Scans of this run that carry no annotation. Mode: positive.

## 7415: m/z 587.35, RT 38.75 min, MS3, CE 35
strong (>30%): 569.2814 551.2158
medium (5-30%): 456.1433
weak (<5%): 559.4342 438.1621 387.2723 541.0555 288.2671 369.0966 482.4281 473.8782 401.4329 341.2358 256.1330 557.4822 533.3216 253.0883 447.4131

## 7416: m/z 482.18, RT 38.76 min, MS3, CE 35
strong (>30%): 369.1532 464.1425 351.1324
medium (5-30%): 454.3352 300.3174 368.4467
weak (<5%): 465.3676 436.2038 334.2005 306.1385 438.4384 341.1159 282.1280 419.4114 322.7595 351.8391 236.2406

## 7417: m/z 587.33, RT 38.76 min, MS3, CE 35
strong (>30%): 569.2801 551.2816
medium (5-30%): 456.1635 438.0075
weak (<5%): 482.3019 369.0458 559.2382 533.1571 552.3183 401.3453 474.3692 387.3029 523.4699

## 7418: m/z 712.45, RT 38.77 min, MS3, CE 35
strong (>30%): 694.4415 613.3046 595.3512
medium (5-30%): 676.3188 480.1884 668.4708 577.2058 695.1985 498.2302
weak (<5%): 559.6182 581.3768 316.3628 684.3494 677.6224 512.2816 494.4316 666.5232 383.1758 379.0809 648.6699 463.3082 683.4920 566.0714 395.3846 659.3727 423.2745 555.6437 578.1231 470.6885 611.5274 429.1393 622.8082 468.4979 398.9542 596.2324 623.5286

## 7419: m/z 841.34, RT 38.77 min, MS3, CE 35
strong (>30%): 823.4459
medium (5-30%): 805.3522 625.2147 724.2701 710.3913 795.4291
weak (<5%): 806.4750 722.5630 813.2933 445.4365 558.5460 470.3626 641.3959 609.6487 796.4093 481.7612 824.4131 787.5222 712.5247 378.8134 694.9639 578.0076 512.2180 525.9922 788.3281 695.6196 677.6593 508.4589 694.3509 595.1242 769.2534 778.0834 619.3337 659.4715 692.2839 797.4313

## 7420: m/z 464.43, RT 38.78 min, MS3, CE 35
strong (>30%): 245.1234 217.1538
medium (5-30%): 452.4471 449.1620 383.0849 402.8194 337.9513 426.4283 232.1658 326.0965 414.4807
weak (<5%): 432.2081 411.4451 304.3030 360.4340 246.0789 218.2005 443.5768 309.8548 436.2998 450.0137 333.1898 445.3002 356.4669 359.2517 374.2932

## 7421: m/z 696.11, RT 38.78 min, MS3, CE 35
strong (>30%): 574.0429 687.4774 629.9567
medium (5-30%): 565.6331 630.5567 580.3682 620.9510 507.8714 570.3989 461.0518 542.2007 647.5422 688.1860
weak (<5%): 615.9673 674.4415 639.0222 244.9234 657.2766 489.5398 473.2070 326.0637 498.9990 682.3959 678.5224 581.6512 616.9729 356.3871 571.2375 459.0190 425.1604 576.9583 566.4700 689.2014 617.6110 524.3243 443.0848

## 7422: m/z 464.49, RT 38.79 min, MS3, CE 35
strong (>30%): 245.1280 217.0925
medium (5-30%): 426.4960 432.2404 383.0605 245.9697 411.2245 403.0674 218.1406 449.6296 337.9182 452.5561
weak (<5%): 231.9302 226.9125 411.8313 329.3376 414.4160 327.3431 219.4128 436.3730 247.1539 393.8225 326.0614 409.4196 309.4335 443.3598 310.0348 444.2083 454.9510 199.3638 357.2094 187.2248 345.6111

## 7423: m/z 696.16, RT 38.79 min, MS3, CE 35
strong (>30%): 574.0255 630.1882 687.3330
medium (5-30%): 620.8607 565.2826 580.6655 688.1207 647.6690 507.8039 674.5256 571.2911 678.8347 615.8895
weak (<5%): 508.5661 326.2442 471.2927 245.0293 648.3414 631.3278 575.0582 570.4109 499.0657 374.7142 671.2502 217.0492 581.6121 566.0111 460.9231 552.5637 617.2933 542.5270 639.1176 323.3832 347.4352 428.4713

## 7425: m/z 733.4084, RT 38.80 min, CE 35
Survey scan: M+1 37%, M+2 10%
strong (>30%): 482.2805 569.2866 587.4270 715.4102 500.2311 464.2741 551.2438 369.0645 547.3247
medium (5-30%): 351.1314 434.2270 456.2452 438.1590 697.4343 472.3701 454.2714 387.1671 347.2167 679.3208 334.2714 416.1805 529.2905 306.1898 680.3858 524.3548
weak (<5%): 586.8170 533.2352 401.3414 559.3384 437.2146 542.3066 567.1218 234.1277 698.3951 474.1606 566.1749

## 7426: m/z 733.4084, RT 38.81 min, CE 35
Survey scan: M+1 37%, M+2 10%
strong (>30%): 482.1843 587.3140 569.2641 715.4552 500.2513 369.1036 464.1849 551.2634 547.3091
medium (5-30%): 483.2282 716.3989 570.2910 351.1342 588.3519 434.2051 456.2274 697.3870 501.2712 438.1926 454.2608 552.1545 465.1980 347.2718 306.1516 472.3325 352.0773 416.3253 548.4385 455.5225 370.1742 698.3785
weak (<5%): 435.3184 679.4891 680.3467 387.1786 437.2903

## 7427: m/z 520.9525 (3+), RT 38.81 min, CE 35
strong (>30%): 464.4048 696.0814
weak (<5%): 465.2635 573.9630 391.3137 634.4491 466.0820 488.1294 647.6080 455.3246

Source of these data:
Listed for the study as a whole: food metagenome, blank sample
MS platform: LTQ-FT (Thermo Fisher Scientific)
This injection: food: Yogurt; organism: food metagenome
Project: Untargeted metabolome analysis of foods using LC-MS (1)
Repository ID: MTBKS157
